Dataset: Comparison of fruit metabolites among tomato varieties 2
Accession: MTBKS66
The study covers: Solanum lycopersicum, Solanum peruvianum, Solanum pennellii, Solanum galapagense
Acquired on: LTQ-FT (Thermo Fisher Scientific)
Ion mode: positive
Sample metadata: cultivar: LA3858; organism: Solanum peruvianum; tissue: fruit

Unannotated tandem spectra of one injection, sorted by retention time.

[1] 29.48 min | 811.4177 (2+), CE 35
666.313, 121
667.162, 26
680.366, 484
681.475, 20
722.830, 121
723.575, 37
728.156, 42
736.923, 1000
738.016, 27
788.341, 163
789.224, 69
793.743, 86
802.054, 27
994.509, 23
995.510, 23
1065.457, 34
1066.458, 62
1164.573, 65
1165.527, 158
1166.610, 49
1221.803, 34
1222.631, 55

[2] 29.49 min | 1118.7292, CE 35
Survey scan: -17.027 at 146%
505.330, 786
540.918, 660
773.548, 1000
800.457, 582
862.793, 375
1085.673, 316

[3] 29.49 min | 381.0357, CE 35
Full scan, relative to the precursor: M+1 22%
312.036, 392
312.957, 1000

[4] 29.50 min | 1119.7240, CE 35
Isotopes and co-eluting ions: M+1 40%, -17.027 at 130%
476.993, 445
891.587, 140
1101.810, 1000

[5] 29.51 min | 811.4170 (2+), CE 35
308.214, 35
538.355, 24
665.848, 43
666.559, 157
680.360, 634
722.475, 46
723.122, 117
727.742, 51
728.425, 41
736.787, 1000
737.474, 325
787.884, 35
788.572, 202
789.549, 22
793.603, 94
801.977, 63
994.412, 21
995.387, 34
1065.402, 52
1066.461, 85
1164.513, 86
1165.498, 218
1166.569, 71
1221.566, 35
1222.567, 91
1223.549, 49

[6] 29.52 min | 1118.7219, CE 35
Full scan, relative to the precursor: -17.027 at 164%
551.165, 251
575.507, 370
778.435, 161
841.901, 169
890.395, 1000
944.316, 177
986.035, 448
1058.603, 364

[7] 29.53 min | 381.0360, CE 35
311.956, 315
312.967, 1000

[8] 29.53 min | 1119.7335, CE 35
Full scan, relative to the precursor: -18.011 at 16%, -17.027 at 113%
603.232, 796
887.862, 104
945.467, 396
963.182, 633
1055.918, 219
1075.025, 1000
1076.482, 414
1101.450, 453

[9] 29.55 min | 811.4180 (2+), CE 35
308.267, 35
666.372, 133
680.406, 751
681.537, 28
722.684, 93
723.476, 43
727.461, 23
728.374, 47
736.823, 1000
737.631, 260
788.333, 211
789.133, 56
793.433, 66
794.148, 89
801.965, 34
994.435, 20
995.358, 42
1065.402, 47
1066.486, 83
1067.454, 22
1164.495, 73
1165.544, 208
1166.463, 62
1221.506, 31
1222.538, 86
1223.703, 21

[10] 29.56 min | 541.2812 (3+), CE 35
491.389, 118
497.875, 44
509.670, 91
525.712, 59
582.850, 30
679.984, 46
736.525, 1000

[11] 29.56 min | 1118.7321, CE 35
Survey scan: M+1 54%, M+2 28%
500.450, 290
524.459, 264
666.337, 489
681.372, 598
766.411, 563
908.384, 167
976.071, 1000
987.523, 423
1058.546, 298

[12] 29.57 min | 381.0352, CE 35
312.024, 304
313.026, 1000

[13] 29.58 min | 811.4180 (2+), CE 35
308.131, 21
666.360, 126
680.396, 508
681.342, 38
722.900, 115
723.589, 27
728.070, 61
736.930, 1000
737.933, 48
788.486, 167
793.682, 71
794.467, 31
802.197, 49
994.388, 26
995.399, 38
1065.578, 35
1066.538, 66
1164.507, 86
1165.546, 172
1166.672, 45
1221.593, 22
1222.514, 57
1223.517, 27

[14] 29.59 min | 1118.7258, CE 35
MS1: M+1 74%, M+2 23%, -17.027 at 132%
648.065, 1000
817.204, 937
1097.091, 992
1101.221, 876

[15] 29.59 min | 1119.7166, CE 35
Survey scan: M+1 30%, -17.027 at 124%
795.641, 351
987.873, 471
990.611, 873
1003.640, 1000
1071.268, 434
1101.736, 824

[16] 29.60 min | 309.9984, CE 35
175.082, 31
177.081, 52
180.093, 27
201.995, 96
204.110, 187
208.092, 61
209.071, 78
210.127, 34
211.080, 32
224.954, 20
239.990, 40
244.054, 293
245.058, 40
246.094, 586
247.133, 73
267.910, 433
282.066, 1000
291.238, 23

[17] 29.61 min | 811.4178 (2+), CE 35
308.270, 26
666.210, 136
666.930, 38
680.249, 443
680.961, 150
722.793, 113
723.498, 50
727.756, 38
736.824, 1000
737.603, 264
788.494, 227
793.554, 98
794.378, 34
802.052, 43
994.643, 30
995.605, 37
1065.525, 42
1066.518, 79
1164.497, 60
1165.541, 161
1166.584, 52
1221.691, 36
1222.647, 86
1223.591, 22

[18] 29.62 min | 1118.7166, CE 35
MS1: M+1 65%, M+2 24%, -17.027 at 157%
520.480, 343
588.374, 319
648.646, 879
682.277, 832
1002.628, 247
1007.222, 998
1011.318, 335
1086.395, 1000

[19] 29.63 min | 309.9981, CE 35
175.084, 32
177.080, 59
202.014, 94
204.047, 174
208.038, 40
209.075, 59
210.158, 20
211.021, 34
225.011, 25
240.058, 23
244.056, 253
245.022, 48
246.035, 535
247.111, 66
268.053, 366
282.020, 1000
291.320, 34

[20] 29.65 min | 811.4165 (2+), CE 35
666.261, 162
666.947, 22
671.821, 32
680.195, 487
681.098, 160
722.791, 89
723.518, 73
728.098, 71
736.742, 1000
737.511, 316
788.277, 154
788.992, 84
793.162, 39
793.781, 67
794.390, 45
802.060, 22
995.496, 30
1065.434, 44
1066.385, 72
1067.419, 20
1164.569, 86
1165.502, 167
1166.592, 36
1221.484, 33
1222.621, 96
1223.618, 31

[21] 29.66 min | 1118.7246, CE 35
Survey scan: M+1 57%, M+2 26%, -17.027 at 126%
456.077, 494
478.394, 692
485.260, 629
486.466, 298
808.878, 292
884.272, 1000
1004.288, 118
1082.618, 847
1086.079, 625
1101.194, 361

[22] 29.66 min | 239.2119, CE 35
83.079, 46
85.974, 138
95.018, 185
112.044, 290
127.066, 108
133.068, 680
161.128, 164
165.131, 105
165.798, 156
167.099, 36
169.211, 116
170.218, 68
171.206, 167
176.975, 71
178.921, 86
182.147, 262
193.112, 157
194.100, 93
197.929, 101
201.762, 209
202.981, 204
204.058, 88
204.845, 234
207.102, 126
211.217, 205
219.045, 118
221.227, 1000
222.158, 177

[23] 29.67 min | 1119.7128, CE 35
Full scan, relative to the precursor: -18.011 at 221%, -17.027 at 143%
482.511, 608
650.763, 460
909.293, 455
935.698, 150
939.134, 234
956.965, 1000
996.275, 959
1048.093, 517
1070.116, 254
1101.347, 202

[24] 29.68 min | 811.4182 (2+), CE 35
308.238, 34
538.309, 29
666.154, 161
666.940, 70
680.182, 506
680.945, 178
722.742, 141
723.481, 59
728.145, 91
736.751, 1000
737.495, 374
788.493, 257
789.498, 28
793.344, 86
794.203, 103
801.832, 42
802.627, 23
994.556, 31
1065.423, 33
1066.414, 85
1067.742, 22
1164.524, 87
1165.528, 207
1166.469, 61
1221.438, 30
1222.574, 103

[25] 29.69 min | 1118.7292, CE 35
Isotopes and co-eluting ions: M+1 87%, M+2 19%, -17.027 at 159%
502.401, 308
601.260, 312
666.438, 606
778.304, 1000
943.286, 519
974.009, 566
1008.222, 942
1042.919, 349
1103.853, 804

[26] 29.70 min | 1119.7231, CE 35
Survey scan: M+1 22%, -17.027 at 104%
609.458, 542
808.350, 242
850.634, 614
987.252, 1000
1047.224, 348

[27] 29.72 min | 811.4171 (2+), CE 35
308.237, 27
665.775, 23
666.513, 85
680.251, 330
680.921, 123
681.709, 23
722.795, 93
723.523, 57
728.167, 35
736.919, 1000
737.945, 44
788.559, 168
793.296, 36
793.989, 51
802.129, 31
994.442, 24
995.542, 23
1065.480, 24
1066.547, 51
1164.552, 72
1165.516, 137
1166.494, 41
1221.428, 26
1222.482, 70
1223.470, 22

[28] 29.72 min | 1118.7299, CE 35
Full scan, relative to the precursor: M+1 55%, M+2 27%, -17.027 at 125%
324.274, 560
682.265, 658
776.213, 292
1024.476, 1000
1082.266, 970

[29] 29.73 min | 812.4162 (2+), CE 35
308.096, 31
666.675, 84
667.387, 119
680.557, 321
681.393, 448
682.649, 20
723.042, 99
723.941, 139
728.312, 33
729.073, 59
736.986, 588
737.850, 1000
738.632, 164
789.453, 332
794.745, 144
802.856, 44
995.475, 36
996.430, 36
1066.402, 40
1067.514, 55
1068.529, 57
1165.412, 94
1166.558, 146
1167.574, 118
1168.579, 30
1222.543, 43
1223.565, 56
1224.521, 51

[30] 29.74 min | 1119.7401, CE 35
358.172, 181
606.335, 266
815.997, 252
1031.260, 1000
1059.286, 624
1073.536, 437

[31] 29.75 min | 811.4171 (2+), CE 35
308.257, 41
538.311, 30
555.202, 22
666.174, 124
666.986, 32
671.596, 23
680.223, 551
681.104, 201
722.772, 130
723.558, 49
727.883, 36
728.692, 23
736.781, 1000
737.530, 375
788.499, 245
789.475, 31
793.693, 128
794.472, 45
802.169, 39
995.440, 38
1065.508, 65
1066.525, 67
1164.516, 75
1165.527, 218
1166.585, 55
1221.489, 22
1222.598, 89
1223.574, 37

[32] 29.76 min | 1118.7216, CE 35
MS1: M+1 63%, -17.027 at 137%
357.163, 498
654.395, 166
706.200, 1000
980.985, 734
1058.662, 387
1100.792, 195

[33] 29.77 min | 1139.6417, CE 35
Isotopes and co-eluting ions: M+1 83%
1010.510, 46
1053.599, 25
1081.526, 1000
1082.530, 31
1111.675, 35
1121.531, 357

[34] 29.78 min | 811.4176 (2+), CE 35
439.242, 24
666.173, 145
666.908, 75
679.899, 116
680.505, 458
681.410, 44
722.819, 91
723.582, 61
727.848, 29
728.513, 22
736.783, 1000
737.497, 304
788.558, 240
789.529, 22
793.671, 105
794.422, 37
801.866, 34
994.515, 25
995.321, 34
1065.434, 34
1066.440, 84
1067.480, 29
1164.553, 87
1165.533, 157
1166.499, 70
1221.502, 22
1222.536, 67
1223.521, 29

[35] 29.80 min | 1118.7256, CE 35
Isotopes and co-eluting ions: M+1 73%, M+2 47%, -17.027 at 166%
487.517, 299
665.330, 1000
666.547, 434
682.558, 553
877.552, 286
956.308, 415
1099.844, 471

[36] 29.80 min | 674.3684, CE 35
233.047, 28
267.203, 22
308.148, 1000
349.350, 55
509.170, 34
526.846, 77
592.729, 25
593.344, 25
599.319, 30
656.136, 27

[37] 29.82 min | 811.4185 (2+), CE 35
666.484, 110
680.412, 507
681.464, 27
722.984, 141
727.680, 30
728.531, 23
736.431, 197
737.088, 1000
788.457, 149
793.285, 53
794.016, 47
802.043, 36
995.477, 31
1065.437, 29
1066.509, 57
1164.498, 56
1165.496, 147
1166.463, 66
1221.804, 37
1222.591, 65
1223.586, 27

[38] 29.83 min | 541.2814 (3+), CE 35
491.320, 121
497.905, 59
509.917, 59
525.571, 65
626.368, 21
679.955, 47
736.592, 1000

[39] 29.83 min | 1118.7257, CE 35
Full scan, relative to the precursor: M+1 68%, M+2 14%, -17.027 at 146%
482.670, 483
962.416, 109
973.016, 1000

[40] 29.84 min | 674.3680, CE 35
308.139, 1000
331.199, 33
349.409, 62
430.855, 35
447.486, 45
459.561, 62
491.175, 24
502.473, 39
509.283, 71
527.212, 158
588.391, 20
642.345, 22
656.153, 83
665.667, 50

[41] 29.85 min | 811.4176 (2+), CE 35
308.304, 25
665.810, 32
666.498, 137
680.219, 439
680.904, 202
722.802, 117
723.544, 51
727.988, 65
728.768, 21
736.744, 1000
737.461, 319
788.324, 181
789.079, 52
793.332, 53
794.027, 86
802.098, 50
994.245, 31
995.464, 43
1065.447, 45
1066.441, 70
1164.451, 86
1165.483, 181
1166.539, 54
1221.548, 37
1222.544, 81
1223.440, 35

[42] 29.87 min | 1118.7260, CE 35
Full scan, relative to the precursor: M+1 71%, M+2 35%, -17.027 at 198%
486.284, 341
558.625, 117
664.474, 496
844.532, 626
850.575, 1000
992.459, 208
1040.623, 331
1093.229, 502
1098.372, 208
1100.601, 398

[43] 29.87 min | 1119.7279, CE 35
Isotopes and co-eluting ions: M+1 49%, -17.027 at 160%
544.429, 292
777.176, 190
873.270, 287
914.896, 193
919.101, 109
1056.773, 1000
1101.050, 343

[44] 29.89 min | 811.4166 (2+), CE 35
666.289, 127
680.317, 457
681.444, 40
722.977, 105
727.806, 24
728.410, 29
736.908, 1000
737.908, 32
788.393, 89
789.074, 72
793.590, 107
801.976, 51
995.491, 32
1065.461, 35
1066.461, 71
1164.495, 79
1165.488, 170
1166.528, 57
1221.656, 20
1222.605, 70
1223.566, 41

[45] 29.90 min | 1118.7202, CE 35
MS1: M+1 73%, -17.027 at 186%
442.463, 934
553.239, 291
587.367, 490
647.553, 1000
795.539, 431
1057.485, 360

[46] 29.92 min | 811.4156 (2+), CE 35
308.223, 24
666.208, 149
666.896, 42
680.244, 537
680.953, 153
722.944, 162
723.718, 37
728.222, 47
736.783, 1000
737.432, 356
779.926, 24
788.513, 278
793.536, 93
794.470, 29
802.181, 51
994.466, 43
995.466, 32
1065.501, 66
1066.511, 78
1164.475, 99
1165.546, 190
1166.654, 67
1221.400, 26
1222.432, 76

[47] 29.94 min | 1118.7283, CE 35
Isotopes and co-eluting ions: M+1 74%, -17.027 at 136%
556.651, 518
590.609, 61
647.525, 297
795.306, 1000
833.344, 74
920.570, 129
937.945, 132
956.190, 295
983.017, 728
1058.824, 137
1086.335, 301
1100.411, 332

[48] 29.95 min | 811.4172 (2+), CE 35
666.389, 149
671.580, 32
680.274, 444
680.973, 147
682.434, 27
722.774, 133
723.475, 56
728.190, 32
736.825, 1000
737.639, 289
788.418, 176
789.065, 97
793.613, 125
794.426, 31
802.103, 47
995.477, 38
1065.465, 53
1066.377, 45
1164.491, 82
1165.535, 184
1166.555, 63
1221.553, 33
1222.599, 65
1223.683, 30

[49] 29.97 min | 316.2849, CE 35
245.303, 43
262.315, 52
263.289, 36
280.290, 765
298.290, 1000

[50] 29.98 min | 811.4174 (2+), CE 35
666.207, 172
666.952, 46
680.232, 595
680.984, 134
722.775, 156
723.582, 42
727.867, 60
728.549, 33
736.809, 1000
737.562, 410
787.921, 26
788.606, 291
793.448, 56
794.147, 55
801.926, 61
994.458, 30
995.468, 31
1065.480, 35
1066.540, 112
1067.553, 24
1164.573, 99
1165.516, 195
1166.502, 51
1221.416, 34
1222.480, 78
1223.566, 33

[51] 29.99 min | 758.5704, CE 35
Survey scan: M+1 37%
265.083, 79
281.045, 383
299.092, 175
421.076, 98
443.290, 76
449.364, 88
478.527, 831
490.226, 233
496.517, 1000
500.540, 191
501.411, 125
502.437, 922
503.347, 278
518.364, 63
520.293, 82
573.407, 346
575.681, 499
586.230, 65
596.415, 117
631.218, 137
632.084, 182
660.650, 221
671.864, 385
677.128, 188
687.265, 209
711.857, 95
737.084, 478
740.676, 344
